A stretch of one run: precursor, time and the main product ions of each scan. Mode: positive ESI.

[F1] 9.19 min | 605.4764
LARGE (>20%) at m/z 603.493 605.468 602.455.
MEDIUM (5-20%) at m/z 349.230 503.407 505.381 603.340 139.040 489.398 223.091 323.202 603.310 310.176 225.058 504.407 602.378 281.137 277.172 517.424 323.185 195.086 253.126 151.111 293.196 377.270 153.057 195.060 391.247 603.267 181.074 289.205 419.314 351.245 365.219 251.112 350.234.

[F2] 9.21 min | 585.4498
LARGE (>20%) at m/z 585.444 583.442 583.592 582.586.
MEDIUM (5-20%) at m/z 487.401 387.276 154.051 331.228 187.150 163.159 558.020 583.532 109.088 343.175 343.227 467.387 473.401 311.108.

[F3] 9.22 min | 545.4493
LARGE (>20%) at m/z 545.452 543.470 543.425.
MEDIUM (5-20%) at m/z 543.376 542.487.
SMALL (<5%) at m/z 542.397 542.554 348.127 511.376 139.044 478.310 249.241 278.201 516.384 363.274 542.596.

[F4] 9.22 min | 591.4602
LARGE (>20%) at m/z 589.484 588.466.
MEDIUM (5-20%) at m/z 589.396 391.299 475.365 490.397 153.053 195.098 142.937 223.126 225.075 559.468 420.352 487.394 139.039 571.489 263.198 474.384 207.141 417.392 503.395 320.866 207.095 419.334 491.403 517.431 573.452 135.117 559.428 233.203 315.125.
SMALL (<5%) at m/z 152.051 492.365 237.151 176.060 297.088.

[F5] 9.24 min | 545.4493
LARGE (>20%) at m/z 545.446 543.449.
SMALL (<5%) at m/z 543.340 157.102 489.430 446.271 475.391 527.525 249.142 501.415 511.219.

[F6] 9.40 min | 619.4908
LARGE (>20%) at m/z 540.005 617.513 455.987 475.999 477.995 558.017 393.963 415.973.
MEDIUM (5-20%) at m/z 616.491 617.376 331.951 455.949 413.961 517.429 616.549 223.124 293.210 395.967 319.237 153.049 353.949 351.966 291.939 170.972 146.000 477.002 220.176 225.070 519.399 541.016 494.002 195.093 209.101 457.968 532.389 121.072.

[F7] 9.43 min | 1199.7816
LARGE (>20%) at m/z 1199.770.
MEDIUM (5-20%) at m/z 564.224 675.337.
SMALL (<5%) at m/z 211.095 676.364 845.007 184.056 729.201.

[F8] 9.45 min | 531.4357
LARGE (>20%) at m/z 531.437 529.445.
MEDIUM (5-20%) at m/z 158.969 513.328 305.228 201.056.
SMALL (<5%) at m/z 420.431.

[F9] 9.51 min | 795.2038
LARGE (>20%) at m/z 795.197 237.077.
MEDIUM (5-20%) at m/z 299.069 355.069 361.030 356.068 239.065 359.028 238.073 301.058 167.056 357.058 158.967 360.035 285.003 226.951 793.581 303.022 300.056 371.119 223.062 342.990 661.526.
SMALL (<5%) at m/z 371.086 663.499 375.067 149.042 359.072 358.076 238.039 224.058 243.195 123.043 429.091 659.521 374.096.

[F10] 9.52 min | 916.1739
LARGE (>20%) at m/z 916.180.
MEDIUM (5-20%) at m/z 226.952 913.716 846.625 216.928 914.602 218.913 301.059 158.964.
SMALL (<5%) at m/z 255.041 355.060 847.647 848.624 613.485 195.097 299.063 182.128 389.347 314.191 852.663 320.240 503.372 200.961 631.559 768.995 860.500 545.445 579.116.

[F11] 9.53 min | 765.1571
LARGE (>20%) at m/z 765.156.
MEDIUM (5-20%) at m/z 299.059 300.064 355.071 357.074 356.069 223.063.
SMALL (<5%) at m/z 225.065 225.041 360.036 281.052 226.960 301.064 301.039 372.093 184.076 637.449 763.578 430.099 361.018 360.012 763.549 281.128 359.021 285.003 306.227 158.967 431.073 224.060 429.088 605.469 373.098 371.094 374.064 762.534 506.409.

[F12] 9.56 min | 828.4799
LARGE (>20%) at m/z 828.489 526.262 527.265.
MEDIUM (5-20%) at m/z 524.247 826.646 826.454 226.957 826.571 525.239 826.133 526.143 216.918 218.913 689.495 825.148 528.277.
SMALL (<5%) at m/z 99.036 158.964 587.467 251.132 352.893 650.611 690.532 695.458 300.230 300.299 333.203 663.508 557.453 549.411 624.501 285.020 399.248 316.180 309.124 825.713.

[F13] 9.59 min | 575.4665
LARGE (>20%) at m/z 575.461 573.485 573.409.
MEDIUM (5-20%) at m/z 573.364 572.356 200.949 109.032 134.107 107.964 432.371 460.375 532.412 206.902 156.065 244.029 512.383.

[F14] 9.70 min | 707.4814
LARGE (>20%) at m/z 639.494 640.500.
MEDIUM (5-20%) at m/z 705.545 704.550 641.494 335.270 639.372 705.611 705.456 704.626 641.406 333.227 642.467 575.444.
SMALL (<5%) at m/z 705.401 638.476 704.463 107.091 179.105 197.083 638.640 563.433 221.195 255.079 496.323 564.476 703.583 568.461 637.478 251.160 237.094 356.057 639.605 575.510 378.219 489.387.

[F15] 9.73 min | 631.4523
LARGE (>20%) at m/z 563.462 629.504 564.467.
MEDIUM (5-20%) at m/z 564.404 565.460 301.217 273.177 628.491 628.528 531.397 195.091 225.071 421.273 545.406 115.074 598.558 226.926.
SMALL (<5%) at m/z 599.488 207.102 563.319 144.060 307.209 319.224 221.110 613.548 629.351 517.437 215.121 566.317.

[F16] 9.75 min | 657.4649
LARGE (>20%) at m/z 589.480 590.473.
MEDIUM (5-20%) at m/z 591.487 655.546.
SMALL (<5%) at m/z 301.210 653.517 655.471 300.280 642.517 655.626 654.542 588.446.

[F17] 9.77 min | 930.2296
LARGE (>20%) at m/z 226.950 930.222 158.968 866.667.
MEDIUM (5-20%) at m/z 265.146 265.178 355.058 267.150 264.258 299.062 228.958 299.094 926.625 223.065 216.919 371.082 264.163 361.043 589.474 801.644 927.686 294.927 928.537 285.015 393.148 928.222 432.045 359.034 275.232 407.240 193.121 216.887 217.072.

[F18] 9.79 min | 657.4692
LARGE (>20%) at m/z 589.484 590.479.
MEDIUM (5-20%) at m/z 591.485 655.528 282.270 654.534 299.041 587.474 225.031 503.397 533.231 301.052 240.103 270.977 285.016.

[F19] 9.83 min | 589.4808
LARGE (>20%) at m/z 589.474 587.502.
MEDIUM (5-20%) at m/z 311.252 333.240 586.492.
SMALL (<5%) at m/z 335.262 587.323 586.433 582.158.

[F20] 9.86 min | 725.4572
LARGE (>20%) at m/z 685.435 686.437.
MEDIUM (5-20%) at m/z 589.479 687.437 590.482.
SMALL (<5%) at m/z 685.267.

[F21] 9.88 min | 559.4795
LARGE (>20%) at m/z 559.482 557.477.
MEDIUM (5-20%) at m/z 556.513 226.954 223.078 193.046 262.190 238.229 556.473 134.108.

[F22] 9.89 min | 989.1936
LARGE (>20%) at m/z 989.198 226.949.
MEDIUM (5-20%) at m/z 158.963 851.674 850.683 416.035 225.038 357.047 355.067 986.776 987.665 489.051 300.059 373.087 852.683 415.031 986.680 491.058.
SMALL (<5%) at m/z 648.625 478.919 216.928 240.100 186.080 285.025 505.263 584.510 167.054 361.210 549.019 223.059 287.004 738.495 219.125 239.099 313.106 853.660.

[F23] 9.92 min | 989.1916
LARGE (>20%) at m/z 989.202.
MEDIUM (5-20%) at m/z 226.947 239.088 299.061 851.681 355.073 359.019 216.923 851.632.
SMALL (<5%) at m/z 301.062 357.058 226.911 240.089 416.031 430.094 158.966 300.055 200.951 167.039 850.623 356.067 294.937 226.051 241.083 286.017 639.082 225.037 284.994 168.055 242.097 551.021 986.711 419.989 987.664 418.970 490.050.

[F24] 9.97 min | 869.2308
LARGE (>20%) at m/z 869.226 237.080.
MEDIUM (5-20%) at m/z 356.072 357.065 866.666 867.644 355.068 867.685 238.079 360.030 299.061 301.065 429.082 158.969 285.012 359.025 225.041 300.013 226.961 239.072 300.061 373.079 431.084 417.011 671.575 865.685 226.944 275.120 374.115 218.921 284.978 372.117 149.048 223.069 299.009 150.037.

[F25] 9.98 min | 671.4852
LARGE (>20%) at m/z 603.496 668.559 669.561 604.509 669.527.
MEDIUM (5-20%) at m/z 605.507 668.509 603.406 603.366 667.500 556.426 559.466 668.450 461.358 667.541 669.319 601.501 445.383.
SMALL (<5%) at m/z 601.539 247.157 132.986 668.395 582.543 351.348 498.329.

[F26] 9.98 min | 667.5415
LARGE (>20%) at m/z 667.547 603.500 665.539.
MEDIUM (5-20%) at m/z 226.953 665.502 664.491 539.468 300.294 153.060 156.999.
SMALL (<5%) at m/z 664.564 314.306 227.950 283.262 601.463.

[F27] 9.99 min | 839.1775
LARGE (>20%) at m/z 839.176 355.067.
MEDIUM (5-20%) at m/z 299.063 356.066 357.064 226.949 301.057 300.064 223.064 216.920 373.080 371.105 361.031 224.064 286.012 603.511.
SMALL (<5%) at m/z 359.030 287.011 360.036 285.013 284.993 431.091 225.041 372.102 266.997 355.012 362.913 372.068 304.026 358.063 416.049 303.024 227.036 359.997 374.091 837.598.

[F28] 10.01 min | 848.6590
LARGE (>20%) at m/z 848.652 226.952 846.652 158.966.
MEDIUM (5-20%) at m/z 846.591 715.576 650.399 845.222 139.037 744.617 780.422 844.698.
SMALL (<5%) at m/z 603.497 164.928 166.098 169.075 523.793 585.532 227.954 309.166 489.340 674.509 778.505 845.548 337.180 205.054 264.975 293.172 779.541 222.973 355.064.

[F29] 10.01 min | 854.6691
LARGE (>20%) at m/z 854.666 851.682.
MEDIUM (5-20%) at m/z 216.925 850.667 852.548 158.972 524.247 615.508 852.598 206.899 852.683 787.564 788.589 375.233 226.953 852.647 531.489 741.495 447.298 218.871 218.923 600.388 651.553 675.637.

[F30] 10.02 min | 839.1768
LARGE (>20%) at m/z 839.179 355.063.
MEDIUM (5-20%) at m/z 299.068 356.077 357.074 226.954 224.061 158.964 359.039 360.038 225.041 430.908 362.914 301.065 837.635 374.082 291.191 446.123 300.061 354.939 835.603 167.063.
SMALL (<5%) at m/z 429.097 214.987 228.947 361.019 768.550 358.987 227.034 285.012 356.025 431.060 629.534 200.946 371.102 836.647.

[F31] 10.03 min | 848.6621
LARGE (>20%) at m/z 848.656 158.963 226.952.
MEDIUM (5-20%) at m/z 846.677 778.463 846.615 846.581 782.570 135.119 779.480 846.213 235.160.
SMALL (<5%) at m/z 524.241 158.881 158.015 299.105 221.078 690.545 299.047 297.071 349.229 509.263 559.427 186.104 461.317.

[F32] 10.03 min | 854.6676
LARGE (>20%) at m/z 854.670.
MEDIUM (5-20%) at m/z 851.683 852.649 226.950 216.913.
SMALL (<5%) at m/z 850.658 850.610 516.372 852.199 184.894 117.090 309.220 329.258 787.568 226.922 617.501 524.226 852.571 463.298 234.178 612.492.

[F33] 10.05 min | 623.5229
LARGE (>20%) at m/z 623.515 540.004.
MEDIUM (5-20%) at m/z 477.986 393.972 541.005 621.919 226.947 311.939 287.946 555.442 557.999 558.032 268.982 621.826.
SMALL (<5%) at m/z 475.988 475.964 331.943 620.513 621.504 621.873 204.973 147.949 218.921 415.960 478.999 555.482 542.008 353.958 413.982 413.945 158.970 289.937 621.539 455.989 340.367 193.168.

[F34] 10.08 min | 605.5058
LARGE (>20%) at m/z 605.510 603.497.
MEDIUM (5-20%) at m/z 200.954 602.535 601.481 539.449 164.909.
SMALL (<5%) at m/z 123.031 392.290 602.391 275.233 445.410.

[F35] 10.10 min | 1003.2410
LARGE (>20%) at m/z 1003.244 355.066.
MEDIUM (5-20%) at m/z 356.070 299.062 357.060 359.023 371.099 226.951 223.064 430.087 429.088 431.080 372.101 300.063 361.029 373.096.
SMALL (<5%) at m/z 360.021 301.065 445.113 374.078 239.090 297.089 285.008 225.044 167.055 303.009 446.120 158.964 375.076 504.085 376.077 358.081 341.023 374.112 432.077 363.030.

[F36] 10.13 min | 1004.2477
LARGE (>20%) at m/z 1004.248.
MEDIUM (5-20%) at m/z 355.063 226.953 356.069 359.029 357.069 299.063 361.022 371.103 373.087 223.063 360.020 372.096.
SMALL (<5%) at m/z 431.091 301.057 300.062 358.068 374.089 429.083 158.966 285.007 432.084 430.093 362.029 357.012 225.052 445.115 286.007 226.045 224.062 240.095 167.059 447.107 239.101 216.926 298.083.

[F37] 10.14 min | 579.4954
LARGE (>20%) at m/z 579.493.
SMALL (<5%) at m/z 577.503 278.281 279.288 510.404 461.366.

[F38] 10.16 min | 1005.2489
LARGE (>20%) at m/z 1003.250 1005.248.
MEDIUM (5-20%) at m/z 226.954 355.077 356.067 357.075 1003.068 158.967.
SMALL (<5%) at m/z 358.066 375.096 1001.710 361.028 1002.986 373.101 299.054 1001.770 301.062 300.065 372.086 374.081 227.048 360.955 866.671 868.676 430.909 294.942 430.092 431.094 431.051 216.925 225.056 371.068 432.088 355.026 804.495 247.035.

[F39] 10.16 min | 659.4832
LARGE (>20%) at m/z 591.492 592.493.
MEDIUM (5-20%) at m/z 657.559 593.487 589.479 301.216 657.494.
SMALL (<5%) at m/z 591.347 591.387 237.109 333.239 590.510 335.257 221.109 593.385 334.325 657.384 322.214 561.439 656.526 545.463 656.586.

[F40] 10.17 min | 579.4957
LARGE (>20%) at m/z 579.499.
SMALL (<5%) at m/z 577.521 577.478 158.962.

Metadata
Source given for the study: animalia
Acquired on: maXis
Preparation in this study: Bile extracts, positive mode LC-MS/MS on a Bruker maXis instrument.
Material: bile
Method: positive mode LC-MS/MS, maXis
Data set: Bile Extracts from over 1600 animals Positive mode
